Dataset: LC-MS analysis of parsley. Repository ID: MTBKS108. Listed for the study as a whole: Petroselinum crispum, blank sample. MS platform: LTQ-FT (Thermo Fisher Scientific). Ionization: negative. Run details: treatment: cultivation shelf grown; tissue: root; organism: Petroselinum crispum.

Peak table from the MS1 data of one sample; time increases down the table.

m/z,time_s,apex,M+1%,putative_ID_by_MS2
389.1299,742,1.8e5,13,
549.1671,743,1.5e6,16,
650.2145,743,6.3e5,26,
649.2304,743,6.0e5,19,
347.1195,743,2.8e5,-,
503.1619,743,1.5e5,23,
593.1569,745,4.9e5,19,
244.0674,745,3.9e5,-,
601.1385,745,3.6e5,19,
1053.3386,745,1.6e5,44,
1105.3095,745,1.5e5,33,
1153.4026,745,1.0e5,24,
1154.3842,745,7.9e4,37,
699.2199,745,7.5e4,27,
741.2308,746,1.2e5,36,
244.0675,748,5.4e5,4,
242.0519,748,1.2e5,-,
910.2913,748,8.8e4,44,
566.1567,750,1.0e7,18,
1070.3279,750,1.4e6,39,
1171.2815,750,1.9e5,37,
908.2751,750,1.2e5,30,
667.1089,752,4.0e5,16,
669.2093,754,6.7e5,21,
679.2164,754,1.4e5,21,
406.1202,762,3.1e5,10,
1250.4209,764,1.0e5,52,
374.0939,766,1.3e5,11,
505.0564,768,1.9e5,-,
847.1729,768,1.7e5,-,
908.2744,768,1.0e5,-,
616.2208,770,3.1e5,21,
507.1569,770,2.6e5,20,
609.1886,770,1.9e5,22,
891.2841,770,1.8e5,35,
781.2033,770,1.1e5,-,
958.3375,770,1.0e5,44,
404.0969,770,8.6e4,-,
746.2193,772,6.6e6,20,
1088.3393,772,4.5e5,41,
477.1465,774,1.6e5,22,
404.1041,780,1.6e7,10,
1025.3428,780,3.1e5,-,
843.1055,780,7.9e4,-,
387.1140,784,4.5e6,10,
341.1089,784,7.1e5,12,
729.2098,784,9.4e4,-,
729.2295,786,1.1e7,24,
683.2254,788,9.6e5,24,
1071.3492,788,4.6e5,39,
1026.3464,788,1.3e5,32,
431.1044,794,1.7e5,-,
549.1671,799,2.0e6,17,
1233.4032,799,8.2e4,49,
551.1827,801,1.7e6,17,
891.2832,801,1.6e6,29,
566.1573,801,9.2e5,16,
1053.3390,801,4.6e5,37,
908.2745,801,4.4e5,30,
711.2206,801,1.6e5,24,
845.2789,801,1.3e5,31,
893.3035,801,1.1e5,39,
503.1622,801,1.1e5,-,
1187.3976,801,8.0e4,33,
713.2359,803,5.0e5,24,
1070.3278,803,2.6e5,35,
209.0668,803,8.5e4,-,
1217.4073,803,8.1e4,56,
1037.3433,805,1.8e5,44,
593.1573,805,1.0e5,16,
1199.3973,805,8.9e4,67,
401.1302,805,8.5e4,-,
695.2248,806,7.4e5,23,
533.1717,808,3.9e6,16,
875.2887,808,2.4e5,35,
383.1194,808,2.4e5,16,
191.0563,808,1.0e5,6,
191.0557,808,9.4e4,7,
605.1575,808,8.9e4,-,
415.1093,812,2.8e5,13,
447.1357,812,1.4e5,14,
781.2038,812,9.4e4,28,
439.0764,814,1.2e5,14,
521.1722,816,7.1e5,17,
487.1781,820,1.4e5,18,
491.1618,822,1.2e5,20,
547.1519,822,9.3e4,23,
551.1824,826,4.8e6,17,
433.1200,826,2.7e5,-,
893.2999,826,1.8e5,25,
565.1622,826,9.8e4,-,
609.1884,826,9.0e4,21,
419.1403,828,1.9e6,-,
713.2347,828,1.3e6,21,
401.0936,828,6.4e5,-,
209.0667,828,5.1e5,5,
389.1302,828,1.3e5,-,
385.0985,830,1.1e5,-,
619.1722,832,6.5e5,21,
637.1830,832,5.5e5,24,
765.2410,832,3.7e5,-,
643.1724,832,1.6e5,22,
603.1891,832,1.4e5,21,
841.2465,832,9.8e4,41,
325.0410,832,8.9e4,-,
523.1530,834,4.1e5,19,
261.0729,834,2.2e5,8,
337.0775,834,1.8e5,14,
611.1445,834,1.7e5,21,
881.2520,834,1.6e5,-,
689.1885,834,1.5e5,-,
437.1047,834,1.4e5,-,
395.0943,834,1.3e5,14,
568.1564,834,1.3e5,-,
905.2524,834,1.2e5,-,
599.1577,834,9.3e4,-,
777.1935,834,8.5e4,-,
267.0358,834,8.4e4,-,
645.1989,836,9.5e5,22,
690.2029,836,2.1e5,18,
559.1514,836,2.0e5,22,
887.2879,836,1.5e5,32,
811.2356,836,1.3e5,32,
1027.3001,836,9.4e4,-,
517.1404,838,2.1e6,15,
767.2452,838,1.2e6,24,
725.2348,838,5.3e5,24,
383.1194,838,2.2e5,-,
475.1300,846,8.6e5,14,
387.1143,850,1.1e5,14,
203.0191,853,1.0e5,9,
407.0464,857,4.9e5,11,
545.1352,859,1.3e6,16,
203.0197,859,1.4e5,7,
445.0025,859,8.0e4,14,
403.0153,866,1.6e5,11,
198.9878,868,2.0e5,10,
398.9838,870,2.7e5,12,
436.9397,870,1.3e5,14,
779.0550,870,1.2e5,28,
569.1355,870,1.1e5,22,
541.1038,872,1.4e6,15,
198.9884,872,2.1e5,9,
198.9886,878,1.4e5,9,
428.9709,880,8.1e4,14,
191.0190,884,1.6e5,-,
391.0151,889,3.4e5,11,
191.0192,896,2.6e5,9,
383.0464,898,1.7e5,-,
533.1354,900,3.6e5,17,
191.0193,900,2.5e5,9,
191.0197,902,2.5e5,9,
191.0199,904,2.3e5,10,
627.9846,904,7.6e4,-,
421.0023,909,2.1e5,12,
387.1141,944,9.4e4,13,
475.1298,979,2.8e5,14,
257.0779,1045,9.4e4,-,
257.0778,1050,9.7e4,11,
470.1510,1052,2.3e5,16,
387.1140,1138,9.4e4,-,
385.1347,1194,2.1e5,11,
619.1722,1204,1.6e5,22,
523.1528,1204,1.4e5,-,
453.0995,1206,2.0e5,14,
498.1031,1206,1.8e5,15,
811.1986,1206,1.2e5,32,
854.1281,1206,1.1e5,25,
191.0190,1208,2.0e5,9,
619.1355,1208,8.6e4,23,
191.0196,1211,2.1e5,9,
383.0464,1211,1.5e5,14,
511.1049,1211,8.7e4,18,
627.9844,1213,7.5e4,53,
191.0196,1215,1.3e5,-,
191.0199,1215,8.8e4,-,
469.1561,1243,1.8e5,17,
385.1346,1253,2.0e6,11,
339.1295,1253,3.5e5,11,
611.1447,1253,1.2e5,18,
723.2550,1264,2.0e6,24,
767.2457,1264,4.5e5,24,
383.1192,1266,8.9e5,11,
512.1621,1269,2.7e5,17,
257.0780,1273,1.0e5,10,
468.1718,1275,4.1e6,16,
336.1301,1275,1.7e5,13,
253.0930,1275,1.2e5,10,
470.1518,1275,8.4e4,21,
539.1249,1287,8.2e5,18,
457.1559,1359,1.6e5,15,
415.1452,1417,3.3e5,12,
487.1665,1419,1.7e5,17,
479.0907,1478,3.9e5,13,
536.1121,1478,2.6e5,15,
477.1247,1478,1.3e5,18,
817.2613,1487,2.1e5,34,
468.1724,1489,1.1e5,21,
385.1346,1491,1.1e7,11,
339.1293,1491,2.0e6,10,
725.2716,1491,5.6e5,27,
402.1253,1491,1.9e5,10,
457.1561,1491,7.7e4,18,
455.1405,1493,3.6e5,18,
375.1063,1493,8.8e4,12,
1077.4103,1493,7.8e4,94,
635.2406,1502,7.7e4,28,
737.2712,1507,1.3e5,28,
397.1346,1518,5.6e5,12,
423.2610,1520,7.5e4,20,
479.0905,1555,3.9e5,14,
385.1348,1557,2.3e5,13,
339.1295,1557,8.5e4,11,
536.1119,1567,3.8e5,15,
397.1346,1573,6.7e5,12,
477.1245,1573,2.6e5,17,
795.2768,1573,7.5e4,32,
455.1402,1632,1.8e5,16,
469.1194,1651,6.4e5,14,
425.1299,1651,9.2e4,15,
823.2714,1658,1.8e5,33,
399.1502,1663,2.1e6,11,
353.1450,1663,3.8e5,11,
471.1718,1663,1.9e5,16,
647.2398,1665,3.2e5,23,
809.2928,1667,1.2e5,35,
455.1405,1667,1.2e5,17,
423.0601,1681,1.7e5,17,
399.1502,1685,3.9e6,11,
353.1450,1685,6.8e5,12,
471.1717,1685,3.1e5,18,
416.1408,1685,2.0e5,14,
482.1880,1685,7.4e4,21,
469.1197,1687,3.2e5,16,
823.2716,1687,2.2e5,35,
347.0982,1698,1.6e5,11,
479.1406,1710,1.2e5,18,
677.2511,1712,7.7e4,21,
727.2296,1715,2.9e5,25,
614.2928,1715,2.1e5,24,
293.0877,1717,2.0e5,-,
249.0980,1717,1.7e5,8,
587.1823,1720,2.6e6,23,
423.0601,1729,1.2e5,13,
587.1824,1747,2.1e6,22,
727.2293,1747,4.1e5,28,
293.0877,1747,1.6e5,-,
479.1407,1747,1.3e5,18,
647.2400,1749,2.0e5,23,
249.0980,1749,1.3e5,9,
399.1508,1751,7.6e4,15,
513.1822,1759,1.1e5,19,
513.1822,1778,1.1e5,19,
477.1245,1783,3.7e5,16,
431.1192,1783,2.1e5,16,
650.2294,1788,1.7e5,27,
437.2137,1795,1.5e5,17,
477.1244,1807,4.3e5,18,
431.1191,1807,2.7e5,15,
475.1453,1821,1.6e5,19,
659.1822,1836,1.8e5,26,
741.2449,1836,1.2e5,29,
475.1455,1843,1.1e5,23,
411.1503,1855,6.5e5,14,
461.1299,1855,8.7e4,-,
659.1822,1857,2.3e5,25,
329.0877,1857,1.9e5,14,
741.2449,1857,1.5e5,30,
375.0929,1859,4.1e5,11,
473.1873,1864,1.0e5,21,
483.1352,1873,1.6e5,17,
533.1508,1873,1.1e5,21,
461.1297,1875,9.6e4,18,
563.1247,1898,2.3e5,21,
445.1348,1910,9.9e4,21,
563.1249,1918,1.3e5,-,
393.1764,1920,7.8e4,16,
501.1248,1938,1.0e5,20,
423.1504,1945,2.2e5,-,
467.0499,1982,1.1e5,18,
507.1352,1992,2.7e5,18,
461.1299,1992,1.2e5,19,
477.1611,1996,1.4e5,18,
431.1557,1996,1.2e5,16,
591.1925,1999,1.6e5,24,
414.1036,2027,8.5e5,13,
519.1354,2040,2.9e5,21,
965.2774,2043,8.8e4,41,
443.1922,2043,8.2e4,21,
860.2465,2047,1.4e5,36,
445.1345,2050,1.7e6,16,
891.2758,2050,3.9e5,37,
965.3141,2050,1.1e5,44,
813.3031,2054,1.2e5,37,
413.1662,2058,3.0e5,14,
565.1769,2062,6.5e5,21,
727.2083,2066,9.8e4,36,
663.2129,2074,6.9e5,24,
299.0771,2074,2.1e5,-,
417.1034,2091,7.6e5,15,
299.0770,2091,3.0e5,12,
717.1878,2091,7.9e4,26,
323.1346,2091,7.9e4,12,
599.1614,2094,2.3e5,25,
727.2080,2094,1.5e5,30,
623.2190,2094,7.8e4,25,
665.2286,2112,2.4e6,25,
293.1240,2130,9.2e4,9,
425.1660,2135,4.8e5,14,
379.1609,2135,8.7e4,15,
663.2130,2137,5.8e5,24,
461.1663,2137,8.3e4,25,
515.2343,2154,9.9e4,22,
457.1347,2164,5.0e5,18,
325.0927,2170,2.2e5,15,
371.0982,2170,2.2e5,15,
651.1925,2170,1.9e5,28,
677.1929,2170,8.6e4,25,
609.1459,2172,1.5e5,25,
483.2080,2174,4.4e5,18,
749.2138,2176,1.2e5,34,
663.2136,2179,1.4e5,27,
497.1874,2190,8.5e4,18,
583.2030,2195,1.0e5,30,
685.1613,2199,1.7e5,26,
639.1564,2199,8.3e4,25,
751.2290,2210,3.7e5,28,
593.1502,2213,9.6e5,24,
507.2081,2223,3.1e5,20,
519.1718,2232,1.5e5,20,
401.1451,2236,3.7e5,15,
763.2478,2236,1.9e5,37,
447.1502,2238,1.7e6,16,
749.2139,2245,2.2e5,29,C25H42N4O20P-
517.1561,2247,3.5e5,19,
361.0961,2258,2.2e5,15,
459.1507,2258,2.1e5,18,
509.2240,2258,1.3e5,22,
559.1669,2260,7.8e4,26,
583.2024,2263,1.6e6,25,
515.1406,2263,1.4e5,20,
771.1981,2269,2.7e5,33,
741.2448,2271,5.3e5,25,
799.2306,2276,8.0e4,38,
547.1668,2278,2.4e5,19,
361.1503,2284,7.6e4,14,
421.1364,2289,1.2e5,18,
725.1565,2291,1.3e5,28,
511.2397,2291,8.7e4,22,
503.1769,2293,4.0e5,21,
551.1768,2293,2.9e5,26,
501.1612,2314,2.4e5,20,
611.1615,2314,7.4e4,29,
377.1815,2316,1.4e5,16,
431.1921,2321,1.5e5,18,
371.0982,2321,9.1e4,17,
531.1351,2335,3.8e5,20,
507.2081,2335,2.5e5,19,
695.1457,2340,1.7e5,28,
509.2239,2342,7.5e4,22,
695.2178,2365,2.1e6,30,
781.2411,2374,1.1e5,35,
509.2241,2376,2.3e5,18,
513.1251,2376,7.4e4,21,
569.2088,2380,1.3e5,21,
503.1774,2380,1.1e5,25,
565.1771,2382,3.7e5,19,
553.1922,2384,4.3e6,25,
581.1509,2384,4.8e5,22,
627.1564,2384,4.8e5,25,
519.1720,2384,4.3e5,21,
636.2302,2384,9.9e4,35,
1061.3901,2384,9.1e4,59,
895.2889,2386,1.5e5,38,
573.2190,2388,1.0e5,25,
397.1869,2388,9.2e4,18,
549.1824,2401,3.4e5,22,
543.1357,2404,1.6e5,23,
573.1825,2404,1.1e5,25,
781.2396,2406,5.4e5,29,
501.2090,2406,1.6e5,22,
521.1662,2408,4.3e5,23,
589.1772,2412,1.3e5,24,
361.1503,2412,8.5e4,14,
709.1980,2419,1.3e5,32,
583.1303,2419,7.4e4,27,
559.1668,2428,7.5e4,22,
811.1929,2433,2.4e5,31,
587.1615,2433,1.8e5,23,
637.1772,2440,9.0e4,32,
267.0874,2442,1.1e5,12,
629.1718,2445,2.0e5,24,
583.1666,2445,1.7e5,26,
411.0932,2445,8.4e4,17,
851.2615,2445,7.5e4,44,
613.2136,2447,7.6e4,29,
461.1664,2449,8.9e4,19,
509.2239,2456,1.2e5,22,
439.1821,2463,1.0e5,16,
579.1924,2471,3.4e6,22,
